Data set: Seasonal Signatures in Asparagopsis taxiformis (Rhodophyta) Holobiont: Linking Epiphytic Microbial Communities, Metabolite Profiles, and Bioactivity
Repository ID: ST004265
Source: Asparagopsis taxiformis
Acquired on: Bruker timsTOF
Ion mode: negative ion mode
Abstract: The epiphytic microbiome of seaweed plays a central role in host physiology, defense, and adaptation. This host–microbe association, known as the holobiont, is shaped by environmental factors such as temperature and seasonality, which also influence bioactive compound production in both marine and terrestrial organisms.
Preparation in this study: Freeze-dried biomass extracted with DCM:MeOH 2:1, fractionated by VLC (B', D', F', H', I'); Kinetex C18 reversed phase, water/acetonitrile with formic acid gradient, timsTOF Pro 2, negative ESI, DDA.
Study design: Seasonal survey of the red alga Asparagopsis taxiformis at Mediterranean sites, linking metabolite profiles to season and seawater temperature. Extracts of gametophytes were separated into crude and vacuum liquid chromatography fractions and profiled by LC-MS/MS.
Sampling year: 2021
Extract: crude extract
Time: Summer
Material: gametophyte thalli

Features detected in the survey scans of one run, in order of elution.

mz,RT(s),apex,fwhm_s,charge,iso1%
264.161,548,3.4e3,9,-,-
488.257,548,2.8e3,21,-,-
716.530,548,2.4e3,9,-,-
489.189,548,1.9e3,70,-,-
478.362,548,1.5e3,9,-,-
254.248,548,1.5e3,9,-,-
610.418,550,8.9e3,9,1,39
600.389,550,8.3e3,7,1,34
624.434,550,7.6e3,7,-,-
587.453,550,7.1e3,7,-,-
947.323,550,6.5e3,11,1,53
625.414,550,5.4e3,8,-,-
689.520,550,4.4e3,13,1,52
576.430,550,4.4e3,7,-,-
621.013,550,4.2e3,11,-,-
935.414,550,3.2e3,19,1,55
923.827,550,2.9e3,9,1,62
843.491,550,2.5e3,13,-,-
612.271,550,2.4e3,19,-,-
721.456,552,8.3e3,6,-,-
507.351,552,5.9e3,8,-,-
656.990,552,3.4e3,11,-,-
723.459,552,1.7e3,9,-,-
535.176,552,1.5e3,44,-,-
448.243,552,1.5e3,15,-,-
674.404,554,6.2e3,8,-,-
410.265,554,2.7e3,65,-,-
983.403,554,2.5e3,17,1,46
285.244,554,2.3e3,52,-,-
236.105,554,1.3e3,44,-,-
681.295,556,8.7e3,6,-,-
600.430,556,8.6e3,8,-,-
560.434,556,7.1e3,9,-,-
697.314,556,3.7e3,8,-,-
503.338,556,3.5e3,9,-,-
569.130,556,3.2e3,9,-,-
688.512,556,2.8e3,41,-,-
700.481,558,5.6e3,8,-,-
443.122,558,5.5e3,9,-,-
634.472,558,5.3e3,8,-,-
869.508,558,4.4e3,11,1,48
479.099,558,3.3e3,8,-,-
939.431,558,1.7e3,17,-,-
782.886,560,5.7e3,8,-,-
531.408,560,5.3e3,9,-,-
784.882,560,3.2e3,8,-,-
730.493,560,2.3e3,9,-,-
633.286,560,1.4e3,30,-,-
616.460,562,6.2e3,8,-,-
301.194,562,3.8e3,15,-,-
637.558,562,3.6e3,8,-,-
357.281,562,2.2e3,11,-,-
772.556,562,1.5e3,11,-,-
863.399,562,1.3e3,11,-,-
312.823,562,1.2e3,17,-,-
572.434,563,8.5e3,11,-,-
843.392,563,6.1e3,9,-,-
186.926,563,5.8e3,26,-,-
507.368,563,4.2e3,17,-,-
616.424,563,3.1e3,11,-,-
446.242,563,3.0e3,50,-,-
971.403,563,2.9e3,8,-,-
447.347,563,2.4e3,8,-,-
687.468,563,2.1e3,15,1,71
463.273,563,2.0e3,66,-,-
949.337,563,1.6e3,8,-,-
771.441,563,1.5e3,32,-,-
773.440,563,1.5e3,23,-,-
845.390,565,6.1e3,9,-,-
633.475,565,4.1e3,6,-,-
396.392,565,2.7e3,41,-,-
461.281,565,2.5e3,9,-,-
911.826,565,2.0e3,11,-,-
589.413,567,8.4e3,9,1,40
743.638,567,8.2e3,9,1,60
701.485,567,5.8e3,13,1,51
196.843,567,1.9e3,49,-,-
985.417,567,1.8e3,17,-,-
491.373,569,3.5e3,8,-,-
723.327,569,2.8e3,8,-,-
459.347,569,1.9e3,17,-,-
196.911,569,1.4e3,13,-,-
228.833,569,1.3e3,26,-,-
103.003,569,1.2e3,13,-,-
239.060,571,7.2e3,15,1,22
465.358,571,7.0e3,8,-,-
473.282,571,5.0e3,11,1,42
165.041,571,3.4e3,17,-,-
313.078,571,2.5e3,11,-,-
871.520,571,1.9e3,8,-,-
703.519,571,1.7e3,39,-,-
951.351,571,1.7e3,8,-,-
240.792,571,1.6e3,11,-,-
675.484,571,1.6e3,28,-,-
621.441,573,9.2e3,8,1,33
630.440,573,8.5e3,8,-,-
395.389,573,7.6e3,41,-,-
586.450,573,6.1e3,11,-,-
297.278,573,4.7e3,11,-,-
701.524,573,3.3e3,41,-,-
407.143,573,3.1e3,19,-,-
659.004,573,2.9e3,9,-,-
689.502,573,2.3e3,45,-,-
537.389,573,1.4e3,17,-,-
470.968,575,5.4e3,11,-,-
299.259,575,3.3e3,15,-,-
719.483,575,3.2e3,9,-,-
637.478,575,2.8e3,11,-,-
650.978,575,1.8e3,11,-,-
724.498,575,1.2e3,9,-,-
949.419,577,8.8e3,6,-,-
625.558,577,5.7e3,13,-,-
290.775,577,5.4e3,41,-,-
628.460,577,4.8e3,7,-,-
776.874,577,4.5e3,9,-,-
904.785,577,3.8e3,9,-,-
906.784,577,3.0e3,7,-,-
778.873,577,3.0e3,9,-,-
588.466,579,8.8e3,9,1,46
603.430,579,7.7e3,9,-,-
282.280,579,2.0e3,9,-,-
865.467,579,1.5e3,7,-,-
395.316,580,7.1e3,7,-,-
621.382,580,6.3e3,7,-,-
717.470,580,3.4e3,11,1,55
652.286,580,2.8e3,9,-,-
475.297,580,2.6e3,15,-,-
612.271,580,2.5e3,9,-,-
867.463,580,1.5e3,7,-,-
685.491,582,9.0e3,19,-,-
612.465,582,4.9e3,8,-,-
644.456,582,4.4e3,6,-,-
656.456,582,3.5e3,7,-,-
567.389,582,3.4e3,7,-,-
734.307,582,2.6e3,13,-,-
626.562,582,2.5e3,11,-,-
769.653,582,2.4e3,9,-,-
759.617,582,1.2e3,15,-,-
720.293,584,7.4e3,15,1,32
573.418,584,4.3e3,8,-,-
328.285,584,4.0e3,15,-,-
927.341,584,2.9e3,11,-,-
223.028,584,2.5e3,28,-,-
599.367,584,1.4e3,13,-,-
509.261,586,7.7e3,123,1,44
953.370,586,7.4e3,6,-,-
369.300,586,2.4e3,11,-,-
719.455,586,1.3e3,11,-,-
557.267,586,1.2e3,23,-,-
489.358,588,4.9e3,6,-,-
727.502,588,3.9e3,8,-,-
321.280,588,3.7e3,9,-,-
687.471,588,2.5e3,9,-,-
717.519,588,1.4e3,11,-,-
731.533,590,5.2e3,17,1,54
525.310,590,4.1e3,124,-,-
228.833,590,1.4e3,36,-,-
383.352,592,7.9e3,7,-,-
1003.383,592,6.7e3,9,1,51
740.530,592,6.2e3,6,-,-
867.529,592,6.1e3,9,-,-
743.484,592,4.9e3,7,1,45
705.470,592,3.5e3,13,1,45
801.556,592,2.7e3,11,-,-
421.280,592,2.1e3,75,-,-
479.373,594,6.9e3,11,-,-
929.356,594,3.8e3,13,-,-
646.470,594,1.7e3,21,-,-
631.458,594,1.3e3,19,-,-
665.487,594,1.3e3,15,-,-
629.465,594,1.2e3,7,-,-
297.279,595,9.0e3,7,-,-
925.841,595,7.2e3,9,1,75
639.495,595,6.7e3,9,-,-
805.512,595,3.8e3,7,-,-
435.296,595,2.0e3,83,-,-
282.280,595,1.7e3,30,-,-
612.271,597,4.6e3,9,-,-
587.434,597,3.0e3,9,-,-
626.482,597,2.6e3,11,-,-
688.267,597,2.0e3,7,-,-
359.262,597,1.4e3,32,-,-
652.285,597,1.4e3,9,-,-
488.256,599,4.1e3,11,-,-
459.347,599,2.9e3,28,-,-
476.338,599,1.8e3,7,-,-
495.317,599,1.6e3,15,-,-
702.493,599,1.5e3,7,-,-
344.828,599,1.2e3,15,-,-
520.254,599,1.2e3,11,-,-
630.476,601,9.5e3,13,1,37
665.510,601,7.8e3,11,-,-
715.499,601,7.2e3,11,1,48
477.358,601,4.8e3,8,-,-
619.422,601,4.3e3,11,1,39
642.476,601,4.2e3,11,-,-
692.263,601,2.7e3,9,-,-
605.404,601,2.4e3,8,-,-
332.296,601,2.4e3,17,-,-
701.486,601,1.7e3,13,-,-
